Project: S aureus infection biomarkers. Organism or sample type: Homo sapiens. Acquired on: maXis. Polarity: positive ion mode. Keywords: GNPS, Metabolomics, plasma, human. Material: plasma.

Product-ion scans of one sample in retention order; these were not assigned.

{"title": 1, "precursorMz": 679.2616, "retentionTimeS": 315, "mz": [329.1118, 315.1324, 188.0701, 233.0909, 457.1635, 205.0960, 330.1148, 316.1374, 115.0388, 425.1334], "intensity": [100, 45, 25, 22, 21, 16, 16, 10, 9, 8]}

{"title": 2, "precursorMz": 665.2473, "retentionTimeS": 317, "mz": [299.1372, 315.1331, 315.0963, 313.1528, 233.0918, 188.0693, 511.1954, 205.0963, 529.2054, 316.1342], "intensity": [100, 68, 63, 42, 37, 36, 27, 22, 22, 15]}

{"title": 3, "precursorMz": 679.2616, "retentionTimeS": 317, "mz": [329.1130, 315.1316, 188.0690, 457.1620, 330.1172, 115.0384, 233.0916, 297.0871, 205.0965, 316.1320], "intensity": [100, 58, 39, 26, 19, 18, 17, 16, 15, 14]}

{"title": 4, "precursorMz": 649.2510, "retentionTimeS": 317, "mz": [299.1368, 301.1164, 231.1107, 255.1106, 359.1192, 315.1284, 341.1065, 319.1253, 443.1809, 315.0912], "intensity": [100, 43, 39, 27, 23, 22, 22, 18, 17, 17]}

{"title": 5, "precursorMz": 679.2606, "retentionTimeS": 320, "mz": [329.1128, 315.1319, 457.1611, 188.0712, 233.0921, 330.1153, 205.0959, 115.0371, 425.1320, 511.1973], "intensity": [100, 54, 40, 26, 21, 20, 18, 16, 13, 13]}

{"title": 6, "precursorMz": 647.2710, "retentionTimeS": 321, "mz": [299.1377, 300.1419, 315.1339, 315.0957, 441.1674, 190.0847, 443.1845, 331.1309, 284.1146, 327.1305], "intensity": [100, 23, 16, 15, 12, 11, 9, 8, 7, 7]}

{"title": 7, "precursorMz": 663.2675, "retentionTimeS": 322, "mz": [299.1372, 313.1535, 441.1653, 300.1434, 315.1300, 255.1129, 315.1002, 188.0687, 314.1590, 301.1205], "intensity": [100, 83, 25, 20, 18, 16, 16, 14, 13, 12]}

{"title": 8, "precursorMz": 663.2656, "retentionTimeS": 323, "mz": [299.1376, 313.1529, 441.1636, 188.0719, 315.1315, 300.1383, 315.0959, 314.1531, 329.1152, 255.1122], "intensity": [100, 61, 19, 13, 13, 13, 11, 10, 9, 8]}

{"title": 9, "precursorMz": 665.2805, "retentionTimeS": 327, "mz": [299.1375, 313.1546, 441.1640, 315.1361, 255.1131, 300.1423, 316.1414, 459.1764, 314.1586, 315.0951], "intensity": [100, 90, 37, 29, 23, 20, 19, 17, 16, 15]}

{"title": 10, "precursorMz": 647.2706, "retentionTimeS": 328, "mz": [299.1378, 300.1415, 647.2696, 255.1110, 441.1646, 443.1808, 327.1330, 190.0862, 301.1194, 283.1057], "intensity": [100, 17, 14, 11, 10, 10, 9, 8, 7, 5]}

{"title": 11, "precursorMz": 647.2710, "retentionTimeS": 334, "mz": [299.1377, 647.2700, 300.1414, 441.1645, 443.1796, 301.1177, 327.1327, 255.1113, 190.0851, 205.0963], "intensity": [100, 33, 19, 14, 12, 9, 9, 9, 7, 6]}

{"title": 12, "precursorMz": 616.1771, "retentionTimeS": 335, "mz": [616.1772, 557.1635, 558.1669, 299.1387, 300.1446, 614.1862, 555.1619, 255.1096, 313.1504, 301.1140], "intensity": [100, 39, 19, 13, 5, 4, 4, 4, 4, 3]}

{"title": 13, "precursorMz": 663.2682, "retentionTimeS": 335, "mz": [299.1385, 315.1347, 255.1093, 313.1510, 300.1414, 188.0719, 231.1135, 301.1180, 329.1101, 316.1373], "intensity": [100, 22, 18, 17, 15, 13, 10, 10, 10, 9]}

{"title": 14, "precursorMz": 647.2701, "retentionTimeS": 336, "mz": [299.1379, 647.2699, 300.1414, 441.1644, 443.1791, 327.1322, 255.1120, 301.1176, 190.0852, 205.0964], "intensity": [100, 24, 19, 12, 11, 10, 9, 9, 6, 6]}

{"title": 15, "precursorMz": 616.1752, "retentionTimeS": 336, "mz": [616.1751, 557.1644, 558.1683, 299.1404, 614.1821, 559.1631, 555.1589, 313.1552, 498.1528, 300.1457], "intensity": [100, 41, 21, 13, 8, 5, 4, 3, 3, 3]}

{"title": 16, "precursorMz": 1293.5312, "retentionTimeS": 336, "mz": [647.2705, 648.2713, 299.1372, 443.1797, 649.2725, 647.2062, 441.1668, 300.1423, 301.1194, 444.1860], "intensity": [100, 45, 23, 13, 9, 7, 5, 4, 4, 4]}

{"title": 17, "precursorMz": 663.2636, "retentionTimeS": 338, "mz": [299.1371, 300.1440, 329.1453, 313.1539, 315.1272, 329.1201, 255.1126, 301.1155, 315.0961, 448.3163], "intensity": [100, 22, 16, 15, 13, 9, 9, 9, 9, 8]}

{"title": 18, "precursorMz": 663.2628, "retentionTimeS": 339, "mz": [299.1389, 300.1409, 329.1153, 313.1528, 255.1145, 315.1391, 283.1106, 661.2838, 233.0893, 301.1173], "intensity": [100, 22, 14, 11, 11, 10, 9, 9, 8, 8]}

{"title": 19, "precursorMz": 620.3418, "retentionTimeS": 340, "mz": [540.0051, 477.9919, 558.0146, 393.9716, 475.9940, 455.9873, 413.9765, 415.9706, 331.9521, 351.9603], "intensity": [100, 40, 32, 25, 23, 20, 14, 13, 11, 11]}

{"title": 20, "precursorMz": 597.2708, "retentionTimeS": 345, "mz": [597.2736, 311.1408, 297.1251, 312.1447, 298.1286, 313.1548, 299.1371, 279.1148, 285.1253, 253.1343], "intensity": [100, 62, 54, 12, 11, 7, 6, 3, 3, 2]}

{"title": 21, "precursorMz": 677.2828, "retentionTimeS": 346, "mz": [313.1545, 299.1378, 314.1580, 300.1430, 329.1114, 255.1094, 315.0962, 315.1329, 329.1486, 597.2772], "intensity": [100, 75, 17, 15, 9, 8, 8, 7, 5, 5]}

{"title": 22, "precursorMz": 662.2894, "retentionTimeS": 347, "mz": [299.1378, 300.1419, 255.1129, 455.1809, 301.1191, 457.1969, 327.1339, 190.0849, 662.2917, 205.0962], "intensity": [100, 20, 12, 10, 10, 10, 9, 9, 8, 7]}

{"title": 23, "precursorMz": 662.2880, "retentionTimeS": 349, "mz": [299.1373, 300.1414, 313.1525, 255.1121, 301.1195, 455.1818, 327.1335, 457.1950, 662.2900, 283.1074], "intensity": [100, 22, 13, 12, 11, 9, 9, 8, 7, 6]}

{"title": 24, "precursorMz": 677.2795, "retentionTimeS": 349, "mz": [313.1533, 314.1607, 299.1367, 233.0932, 188.0696, 329.1201, 499.3313, 315.1308, 329.1494, 315.0990], "intensity": [100, 15, 14, 13, 13, 12, 10, 10, 9, 9]}

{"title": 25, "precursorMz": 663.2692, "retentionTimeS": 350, "mz": [255.1135, 315.1357, 313.1537, 299.1413, 231.1121, 283.1095, 333.1452, 373.1436, 527.2311, 341.1170], "intensity": [100, 100, 80, 72, 50, 46, 37, 35, 32, 31]}

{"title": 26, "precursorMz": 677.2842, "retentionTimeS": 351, "mz": [313.1545, 329.1478, 501.3556, 188.0676, 315.0986, 299.1380, 329.1068, 233.0870, 455.1714, 315.1321], "intensity": [100, 34, 13, 12, 12, 11, 11, 10, 10, 10]}

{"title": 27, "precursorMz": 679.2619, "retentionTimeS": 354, "mz": [329.1481, 315.0965, 313.1533, 188.0706, 301.1532, 330.1496, 233.0924, 299.1363, 269.1242, 291.0970], "intensity": [100, 54, 39, 33, 25, 24, 22, 15, 13, 12]}

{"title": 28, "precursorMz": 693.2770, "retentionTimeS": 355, "mz": [329.1483, 329.1144, 301.1532, 188.0714, 330.1516, 269.1280, 115.0389, 297.1239, 233.0905, 297.0928], "intensity": [100, 51, 25, 25, 24, 20, 17, 13, 9, 9]}

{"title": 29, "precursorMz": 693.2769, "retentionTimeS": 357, "mz": [329.1489, 329.1151, 301.1544, 330.1506, 233.0897, 115.0379, 330.1160, 297.1228, 299.1372, 302.1544], "intensity": [100, 57, 20, 19, 14, 13, 12, 12, 12, 9]}

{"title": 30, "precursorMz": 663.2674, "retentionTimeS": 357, "mz": [299.1368, 313.1546, 329.1483, 315.0986, 255.1150, 315.1366, 283.1098, 231.1114, 327.1695, 329.1123], "intensity": [100, 94, 75, 55, 53, 50, 50, 34, 32, 26]}

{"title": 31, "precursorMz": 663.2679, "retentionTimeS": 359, "mz": [299.1397, 329.1488, 313.1537, 315.0968, 255.1098, 283.1055, 188.0694, 315.1349, 231.1075, 301.1553], "intensity": [100, 96, 71, 43, 41, 31, 30, 25, 21, 21]}

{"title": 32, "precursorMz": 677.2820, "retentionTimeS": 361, "mz": [313.1543, 299.1382, 314.1561, 329.1131, 329.1515, 315.1354, 351.1723, 255.1125, 441.1692, 315.0956], "intensity": [100, 39, 21, 14, 13, 10, 10, 9, 8, 7]}

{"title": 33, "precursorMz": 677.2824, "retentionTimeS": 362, "mz": [313.1537, 329.1477, 314.1540, 299.1412, 329.1158, 315.1001, 455.1819, 255.1131, 441.1651, 315.1323], "intensity": [100, 20, 19, 17, 11, 8, 8, 7, 6, 6]}

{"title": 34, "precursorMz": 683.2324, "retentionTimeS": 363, "mz": [479.1442, 683.2293, 254.0667, 480.1483, 211.0604, 351.1367, 336.1063, 255.0653, 623.2160, 337.1127], "intensity": [100, 72, 51, 23, 15, 15, 11, 10, 10, 9]}

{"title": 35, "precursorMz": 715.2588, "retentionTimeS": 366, "mz": [715.2548, 511.1663, 327.1302, 351.1225, 325.1114, 254.0626, 637.2178, 213.1021, 354.1223, 512.1740], "intensity": [100, 48, 26, 25, 22, 15, 15, 15, 14, 12]}

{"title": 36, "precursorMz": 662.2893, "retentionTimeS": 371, "mz": [313.1537, 314.1576, 455.1813, 255.1126, 457.1956, 662.2898, 341.1486, 315.1342, 190.0857, 300.1455], "intensity": [100, 23, 13, 12, 10, 10, 9, 9, 7, 6]}

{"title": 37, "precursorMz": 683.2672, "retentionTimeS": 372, "mz": [479.1463, 335.1341, 480.1516, 478.1688, 336.1347, 254.0630, 351.1288, 336.1062, 337.1397, 363.1365], "intensity": [100, 37, 31, 27, 21, 18, 15, 13, 9, 9]}

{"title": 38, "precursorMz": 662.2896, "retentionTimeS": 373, "mz": [313.1528, 314.1566, 329.1478, 455.1815, 255.1113, 315.1364, 190.0863, 457.1962, 341.1460, 299.1036], "intensity": [100, 22, 10, 10, 10, 9, 8, 8, 7, 5]}

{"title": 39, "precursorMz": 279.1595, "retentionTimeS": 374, "mz": [149.0226, 184.0706, 124.9989, 190.9630, 216.9801, 121.0288, 104.1072, 198.9640, 150.0248, 240.0985], "intensity": [100, 31, 18, 16, 16, 15, 13, 12, 11, 10]}

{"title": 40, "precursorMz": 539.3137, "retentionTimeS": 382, "mz": [483.2475, 146.9803, 104.1056, 337.2749, 184.0720, 484.2503, 86.0965, 359.2560, 439.2213, 338.2763], "intensity": [100, 27, 24, 22, 5, 5, 4, 3, 3, 2]}

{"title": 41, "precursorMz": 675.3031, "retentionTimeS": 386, "mz": [313.1541, 327.1690, 675.3019, 314.1577, 469.2001, 255.1111, 471.2118, 328.1754, 341.1496, 315.1330], "intensity": [100, 37, 32, 23, 20, 19, 14, 9, 9, 8]}

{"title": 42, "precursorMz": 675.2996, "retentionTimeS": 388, "mz": [313.1547, 327.1693, 314.1602, 329.1143, 471.2093, 188.0678, 328.1742, 469.1967, 675.3001, 190.0864], "intensity": [100, 55, 22, 16, 13, 13, 11, 10, 10, 10]}

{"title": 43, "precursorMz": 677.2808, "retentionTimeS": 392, "mz": [313.1537, 329.1148, 314.1609, 233.0905, 255.1121, 527.2268, 315.1682, 188.0675, 115.0389, 256.1166], "intensity": [100, 15, 11, 9, 8, 7, 7, 7, 6, 4]}

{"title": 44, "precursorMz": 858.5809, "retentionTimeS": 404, "mz": [544.3363, 485.2627, 545.3398, 104.1063, 486.2663, 546.3401, 487.2696, 146.9818], "intensity": [100, 78, 26, 23, 17, 5, 3, 3]}

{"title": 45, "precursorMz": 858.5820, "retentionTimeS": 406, "mz": [544.3368, 485.2618, 104.1048, 486.2648, 545.3458, 546.3762, 339.2784, 559.3082, 504.3589, 105.1128], "intensity": [100, 95, 40, 29, 24, 6, 5, 4, 4, 4]}

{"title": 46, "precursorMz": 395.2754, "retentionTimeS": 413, "mz": [395.2761, 184.0738, 264.2667, 98.9852, 124.9952, 135.0789, 185.0694, 323.8044, 107.0847, 262.2475], "intensity": [100, 19, 10, 9, 8, 8, 7, 6, 6, 6]}

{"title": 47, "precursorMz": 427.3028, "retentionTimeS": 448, "mz": [427.2997, 184.0731, 343.1882, 216.9742, 163.0110, 339.2176, 121.1041, 347.1896, 361.1934, 130.9888], "intensity": [100, 15, 12, 10, 10, 8, 8, 6, 6, 6]}

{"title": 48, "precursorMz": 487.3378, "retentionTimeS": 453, "mz": [487.3367, 205.1189, 263.0438, 319.1082, 485.3315, 375.1663, 443.3541, 147.1168, 133.0991, 203.1393], "intensity": [100, 19, 6, 6, 5, 5, 3, 3, 3, 2]}

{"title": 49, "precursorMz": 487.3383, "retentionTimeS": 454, "mz": [487.3372, 375.1678, 263.0467, 205.1225, 319.1143, 133.0984, 376.1758, 184.0692, 320.1162, 245.2204], "intensity": [100, 17, 14, 13, 13, 8, 6, 5, 5, 4]}

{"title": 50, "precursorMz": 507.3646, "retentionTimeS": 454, "mz": [339.2484, 227.1229, 184.0714, 505.3539, 340.2529, 507.3642, 104.1082, 228.1288, 124.9990, 375.1703], "intensity": [100, 92, 25, 21, 20, 19, 18, 14, 14, 9]}

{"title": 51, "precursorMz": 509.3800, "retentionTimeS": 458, "mz": [227.1251, 509.3814, 339.2485, 193.1243, 104.1039, 228.1283, 184.0720, 340.2535, 339.2025, 251.2096], "intensity": [100, 58, 52, 13, 13, 12, 11, 11, 10, 8]}

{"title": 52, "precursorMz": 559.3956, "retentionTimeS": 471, "mz": [559.3964, 557.3782, 337.2284, 184.0724, 335.2171, 165.0883, 281.1703, 279.0100, 163.0150, 159.0795], "intensity": [100, 37, 11, 10, 8, 5, 5, 4, 4, 3]}

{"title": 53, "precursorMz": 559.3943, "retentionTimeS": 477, "mz": [559.3953, 557.3840, 337.2388, 97.1005, 543.4044, 335.2243, 335.1687, 184.0650, 394.1774, 165.1614], "intensity": [100, 20, 10, 8, 8, 6, 6, 5, 5, 5]}

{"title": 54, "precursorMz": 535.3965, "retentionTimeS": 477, "mz": [339.2502, 535.3914, 340.2509, 533.3845, 307.1016, 363.1691, 337.2346, 221.1570, 345.2763, 294.2444], "intensity": [100, 23, 18, 16, 12, 9, 7, 6, 6, 6]}

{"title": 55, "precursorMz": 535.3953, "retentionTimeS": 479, "mz": [339.2478, 535.3930, 340.2522, 533.3835, 184.0709, 363.1741, 337.2299, 283.1878, 499.3682, 277.1984], "intensity": [100, 28, 28, 21, 17, 14, 13, 13, 8, 8]}

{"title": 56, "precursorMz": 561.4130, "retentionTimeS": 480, "mz": [561.4109, 559.3937, 184.0730, 337.2351, 559.2595, 343.1961, 544.4125, 262.2542, 559.3171, 337.1928], "intensity": [100, 66, 19, 8, 7, 4, 4, 4, 4, 4]}

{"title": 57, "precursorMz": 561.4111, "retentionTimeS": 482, "mz": [561.4114, 559.3980, 337.2359, 184.0744, 177.1611, 559.3068, 343.2047, 281.1687, 147.1221, 377.1955], "intensity": [100, 51, 9, 7, 3, 3, 3, 3, 3, 2]}

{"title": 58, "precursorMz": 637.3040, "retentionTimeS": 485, "mz": [581.2436, 393.0862, 337.0219, 582.2449, 525.1759, 184.0734, 637.3057, 239.0434, 394.0897, 526.1812], "intensity": [100, 61, 57, 53, 49, 42, 29, 16, 15, 15]}

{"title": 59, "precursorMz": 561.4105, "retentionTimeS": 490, "mz": [561.4130, 559.3994, 339.2473, 184.0704, 281.1674, 337.2244, 544.3762, 543.3931, 340.2547, 245.1554], "intensity": [100, 12, 8, 6, 5, 4, 3, 3, 2, 2]}

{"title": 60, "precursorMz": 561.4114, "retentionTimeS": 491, "mz": [561.4112, 559.3959, 339.2521, 337.2328, 543.3989, 558.3853, 340.2572, 281.1674, 283.1871, 184.0723], "intensity": [100, 14, 10, 8, 3, 3, 2, 2, 1, 1]}

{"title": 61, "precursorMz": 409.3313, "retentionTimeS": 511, "mz": [184.0724, 264.2674, 174.9881, 185.0114, 177.0925, 125.0000, 165.0917, 265.2821, 173.0108, 159.1150], "intensity": [100, 19, 13, 10, 9, 8, 8, 7, 6, 6]}

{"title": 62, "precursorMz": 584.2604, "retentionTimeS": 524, "mz": [299.1383, 286.1299, 300.1412, 227.1155, 287.1347, 301.1508, 271.1066, 269.1033, 271.1431, 211.0839], "intensity": [100, 20, 19, 6, 5, 5, 3, 3, 3, 3]}

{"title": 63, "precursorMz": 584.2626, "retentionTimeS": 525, "mz": [299.1366, 286.1308, 300.1405, 227.1195, 211.0812, 285.1256, 301.1505, 269.1061, 271.1459, 287.1301], "intensity": [100, 24, 18, 11, 5, 5, 4, 4, 3, 3]}

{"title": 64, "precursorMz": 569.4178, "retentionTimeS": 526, "mz": [569.4133, 184.0742, 95.0850, 552.4100, 265.0843, 191.1454, 567.3739, 215.1759], "intensity": [100, 7, 7, 5, 5, 5, 5, 4]}

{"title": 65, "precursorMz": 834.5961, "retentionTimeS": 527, "mz": [184.0724, 236.2365, 264.2679, 492.4770, 237.2405, 493.4797, 254.2462, 474.4661, 265.2689, 185.0747], "intensity": [100, 61, 28, 26, 11, 9, 7, 7, 5, 5]}

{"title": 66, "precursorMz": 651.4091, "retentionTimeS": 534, "mz": [651.4102, 184.0711, 185.0737, 649.4012, 174.9902, 595.3405, 593.3246, 371.1677, 186.0727, 391.3732], "intensity": [100, 40, 12, 10, 5, 5, 5, 4, 4, 4]}

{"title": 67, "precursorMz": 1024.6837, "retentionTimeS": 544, "mz": [264.2679, 520.5051, 521.5070, 265.2706, 502.4946, 282.2751, 1006.6546, 252.2655, 503.4987, 522.5130], "intensity": [100, 89, 31, 18, 16, 15, 10, 7, 6, 6]}

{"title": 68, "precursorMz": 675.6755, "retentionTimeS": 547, "mz": [338.3416, 184.0726, 321.3140, 303.3026, 339.3475, 114.0907, 135.1151, 97.0991, 240.2353, 212.2022], "intensity": [100, 75, 25, 23, 19, 10, 9, 9, 8, 7]}

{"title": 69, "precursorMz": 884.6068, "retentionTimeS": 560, "mz": [884.6035, 305.9818, 184.0744, 284.0004, 306.9878, 268.0038, 627.5327, 882.4792, 347.0881, 283.0099], "intensity": [100, 5, 3, 2, 2, 2, 1, 1, 1, 1]}

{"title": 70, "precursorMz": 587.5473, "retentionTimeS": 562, "mz": [587.5495, 104.1055, 558.0264, 184.0701, 475.9983, 269.9337, 586.0300, 114.0934, 186.0860], "intensity": [100, 7, 5, 4, 4, 3, 3, 3, 3]}

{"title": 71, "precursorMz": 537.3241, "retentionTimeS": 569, "mz": [253.0420, 309.1040, 365.1675, 282.2781, 366.1677, 310.1097, 327.1159, 421.2342, 499.2728, 271.0506], "intensity": [100, 100, 96, 27, 18, 18, 11, 10, 9, 8]}

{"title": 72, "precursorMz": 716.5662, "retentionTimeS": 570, "mz": [184.0735, 264.2677, 265.2721, 252.2700, 282.2763, 518.4941, 536.5010, 253.2696, 272.2575, 520.4929], "intensity": [100, 61, 17, 12, 11, 9, 7, 5, 5, 4]}

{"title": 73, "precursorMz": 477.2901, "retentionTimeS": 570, "mz": [253.0420, 309.1057, 365.1714, 254.0478, 177.0145, 310.1051, 147.1194, 255.0396, 271.0472, 366.1698], "intensity": [100, 46, 13, 10, 7, 7, 7, 5, 4, 4]}

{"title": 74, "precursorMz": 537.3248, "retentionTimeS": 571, "mz": [365.1679, 309.1056, 253.0425, 282.2775, 366.1696, 283.2775, 271.0481, 310.1056, 421.2321, 499.2740], "intensity": [100, 99, 69, 41, 16, 11, 11, 10, 10, 9]}

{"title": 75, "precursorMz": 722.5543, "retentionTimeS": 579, "mz": [722.5529, 184.0723, 185.0739, 560.4879, 264.2540, 561.5023, 720.3502, 161.1380], "intensity": [100, 18, 3, 1, 1, 1, 1, 1]}

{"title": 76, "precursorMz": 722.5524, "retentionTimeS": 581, "mz": [722.5527, 184.0718, 185.0694, 539.5193, 262.2019], "intensity": [100, 28, 2, 1, 1]}

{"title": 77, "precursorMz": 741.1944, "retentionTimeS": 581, "mz": [299.0604, 184.0719, 359.0296, 167.0548, 239.0931, 344.9741, 360.0320, 300.0593, 355.0724, 415.0369], "intensity": [100, 64, 56, 49, 40, 28, 17, 17, 17, 17]}

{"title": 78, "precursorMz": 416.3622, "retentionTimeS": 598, "mz": [151.0744, 191.1050, 150.0688, 416.3644, 152.0801, 177.0896, 164.0813, 123.0801, 135.0808, 137.0527], "intensity": [100, 25, 19, 14, 11, 5, 4, 4, 3, 3]}

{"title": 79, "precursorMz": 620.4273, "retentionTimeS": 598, "mz": [540.0055, 620.4263, 558.0162, 477.9868, 393.9682, 475.9900, 452.3578, 451.3567, 455.9860, 413.9738], "intensity": [100, 48, 36, 33, 22, 22, 19, 18, 15, 14]}

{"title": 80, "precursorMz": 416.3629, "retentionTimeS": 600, "mz": [151.0746, 150.0667, 191.1054, 416.3627, 152.0795, 177.0903, 122.0734, 192.1102, 163.0737, 164.0809], "intensity": [100, 20, 19, 11, 9, 4, 3, 2, 2, 2]}

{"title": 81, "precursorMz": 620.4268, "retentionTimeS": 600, "mz": [540.0049, 477.9888, 558.0164, 393.9705, 620.4288, 455.9911, 475.9909, 413.9722, 415.9719, 331.9547], "intensity": [100, 42, 30, 24, 23, 21, 18, 13, 13, 11]}

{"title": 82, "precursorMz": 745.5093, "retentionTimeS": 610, "mz": [184.0726, 713.4868, 714.4856, 713.3960, 185.0708, 715.5029, 163.1081, 447.1948, 287.1419, 453.3190], "intensity": [100, 86, 46, 9, 9, 9, 7, 6, 6, 5]}

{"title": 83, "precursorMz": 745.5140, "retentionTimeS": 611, "mz": [713.4885, 714.4861, 184.0730, 715.4964, 447.1908, 299.1048, 745.5167, 165.0919, 435.1900, 219.1417], "intensity": [100, 59, 31, 10, 7, 6, 6, 5, 5, 5]}

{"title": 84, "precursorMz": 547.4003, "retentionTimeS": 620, "mz": [193.0110, 305.1373, 306.1426, 323.1480, 211.0184, 494.0113, 195.0200, 194.0207, 346.1607], "intensity": [100, 60, 17, 13, 7, 7, 5, 5, 4]}

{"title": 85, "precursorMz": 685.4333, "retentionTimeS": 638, "mz": [685.4357], "intensity": [100]}

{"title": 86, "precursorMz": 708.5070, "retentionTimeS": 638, "mz": [551.3271, 495.2635, 607.3914, 552.3320, 663.4493, 608.3942, 496.2683, 439.2010, 664.4520, 609.4057], "intensity": [100, 81, 73, 39, 38, 33, 25, 19, 18, 8]}

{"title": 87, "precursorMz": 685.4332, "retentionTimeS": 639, "mz": [685.4333, 685.2422], "intensity": [100, 1]}

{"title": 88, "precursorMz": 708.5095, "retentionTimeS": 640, "mz": [551.3265, 495.2658, 607.3884, 552.3300, 663.4527, 608.3940, 496.2677, 439.2029, 664.4579, 607.3349], "intensity": [100, 90, 78, 43, 42, 31, 30, 21, 16, 10]}

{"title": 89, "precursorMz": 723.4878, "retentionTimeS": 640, "mz": [685.4353, 551.3283, 495.2653, 607.3900, 552.3303, 663.4521, 608.3961, 686.4359, 496.2679, 439.2014], "intensity": [100, 53, 52, 41, 22, 20, 17, 15, 15, 11]}

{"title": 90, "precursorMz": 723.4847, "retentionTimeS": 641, "mz": [685.4348, 495.2642, 551.3238, 607.3898, 663.4498, 686.4417, 552.3301, 496.2684, 608.3943, 439.2026], "intensity": [100, 54, 51, 41, 22, 21, 20, 18, 17, 9]}

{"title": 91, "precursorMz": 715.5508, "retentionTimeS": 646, "mz": [715.5456, 189.0890], "intensity": [100, 3]}

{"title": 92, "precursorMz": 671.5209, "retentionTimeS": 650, "mz": [671.5212, 221.1131, 210.1664], "intensity": [100, 5, 4]}

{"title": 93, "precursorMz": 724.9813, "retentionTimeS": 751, "mz": [701.9588, 703.9667, 683.9568, 681.9625, 582.0106, 711.9572, 702.9657, 602.0214, 724.9860, 713.9581], "intensity": [100, 36, 21, 17, 17, 14, 13, 11, 10, 10]}
